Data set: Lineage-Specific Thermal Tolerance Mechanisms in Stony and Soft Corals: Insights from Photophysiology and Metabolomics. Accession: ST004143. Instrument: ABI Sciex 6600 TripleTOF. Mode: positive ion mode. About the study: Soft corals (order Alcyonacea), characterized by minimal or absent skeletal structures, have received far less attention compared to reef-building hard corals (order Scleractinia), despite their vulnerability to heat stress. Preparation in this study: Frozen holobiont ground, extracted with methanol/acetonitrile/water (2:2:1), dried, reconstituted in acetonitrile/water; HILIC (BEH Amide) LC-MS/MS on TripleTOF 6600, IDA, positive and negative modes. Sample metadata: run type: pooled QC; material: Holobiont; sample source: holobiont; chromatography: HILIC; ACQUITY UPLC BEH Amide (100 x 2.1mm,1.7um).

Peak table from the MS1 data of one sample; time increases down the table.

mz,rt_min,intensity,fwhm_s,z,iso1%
89.060,2.63,8.9e6,3,-,-
133.086,2.63,6.1e6,3,-,-
458.177,2.63,5.1e6,5,-,-
695.325,2.63,1.3e6,11,-,-
139.098,2.63,1.2e6,4,-,-
734.557,2.63,1.2e6,12,-,-
636.499,2.64,1.5e7,3,1,36
310.223,2.64,8.3e6,3,-,-
988.599,2.64,4.7e6,3,1,50
830.589,2.64,2.8e6,5,-,-
662.419,2.64,2.7e6,3,-,-
345.242,2.64,1.9e6,4,-,-
660.461,2.64,1.3e6,5,-,-
464.262,2.66,7.4e6,3,-,-
132.102,2.66,7.3e6,11,-,-
285.221,2.66,6.9e6,4,1,25
762.624,2.66,6.1e6,8,1,68
267.211,2.66,5.2e6,4,-,-
712.572,2.66,4.0e6,3,-,-
615.441,2.66,3.5e6,3,-,-
997.528,2.66,3.2e6,5,1,59
686.477,2.66,3.1e6,3,-,-
161.132,2.66,3.0e6,6,-,-
747.597,2.66,2.9e6,14,-,-
608.468,2.66,2.6e6,3,-,-
752.639,2.66,2.5e6,11,-,-
185.133,2.66,2.5e6,5,-,-
995.512,2.66,2.4e6,5,1,75
418.182,2.66,2.0e6,14,-,-
493.280,2.66,1.9e6,10,-,-
183.117,2.66,1.7e6,3,-,-
108.288,2.66,1.5e6,3,-,-
617.456,2.67,4.8e6,5,1,34
738.624,2.67,4.3e6,8,1,62
990.615,2.67,4.0e6,4,1,53
239.179,2.67,3.0e6,6,-,-
70.608,2.67,2.6e6,4,-,-
737.613,2.67,2.5e6,9,-,-
621.452,2.67,2.4e6,4,-,-
173.132,2.67,2.3e6,8,-,-
730.562,2.67,2.3e6,11,-,-
201.164,2.67,2.0e6,5,-,-
171.117,2.67,2.0e6,6,-,-
91.054,2.67,1.8e6,7,-,-
108.512,2.67,1.7e6,3,-,-
159.117,2.67,1.7e6,6,-,-
529.215,2.67,1.5e6,12,-,-
339.289,2.67,1.2e6,5,-,-
215.179,2.67,1.2e6,4,-,-
734.593,2.68,9.6e6,5,1,47
101.107,2.68,9.0e6,3,-,-
732.578,2.68,5.9e6,8,1,55
241.195,2.68,5.6e6,5,-,-
580.436,2.68,4.6e6,3,-,-
962.585,2.68,4.5e6,5,1,62
464.337,2.68,2.8e6,5,-,-
744.579,2.68,2.1e6,13,1,60
742.562,2.68,2.0e6,7,-,-
361.201,2.68,1.7e6,4,-,-
265.119,2.68,1.7e6,7,-,-
169.101,2.68,1.3e6,5,-,-
349.237,2.68,1.2e6,6,-,-
293.113,2.68,1.2e6,16,-,-
953.524,2.69,1.4e7,5,1,53
722.593,2.69,1.4e7,8,1,45
369.129,2.69,1.1e7,7,1,16
724.608,2.69,8.8e6,7,1,37
325.140,2.69,7.7e6,5,-,-
337.274,2.69,6.0e6,7,1,29
309.242,2.69,4.8e6,5,-,-
539.289,2.69,4.6e6,3,-,-
726.624,2.69,4.6e6,7,1,53
257.190,2.69,4.5e6,6,-,-
279.098,2.69,4.0e6,6,-,-
964.600,2.69,3.8e6,5,1,54
297.145,2.69,3.7e6,5,-,-
356.134,2.69,3.3e6,3,-,-
423.137,2.69,2.8e6,4,-,-
589.425,2.69,2.6e6,5,-,-
323.087,2.69,2.5e6,4,-,-
175.148,2.69,1.8e6,5,-,-
688.354,2.69,1.8e6,7,-,-
969.497,2.69,1.6e6,3,-,-
488.187,2.69,1.6e6,5,-,-
331.284,2.69,1.5e6,3,-,-
251.066,2.69,1.5e6,8,-,-
966.619,2.69,1.5e6,3,-,-
105.621,2.69,1.4e6,3,-,-
313.274,2.70,1.3e7,4,1,19
668.547,2.70,1.3e7,14,1,46
710.593,2.70,1.2e7,8,1,46
613.482,2.70,8.1e6,5,1,46
579.283,2.70,7.6e6,4,1,31
680.546,2.70,7.3e6,8,1,41
718.562,2.70,5.9e6,14,1,46
591.441,2.70,5.9e6,4,1,38
259.206,2.70,5.7e6,6,-,-
712.607,2.70,5.7e6,6,1,35
706.562,2.70,4.5e6,6,1,56
736.608,2.70,4.1e6,9,-,-
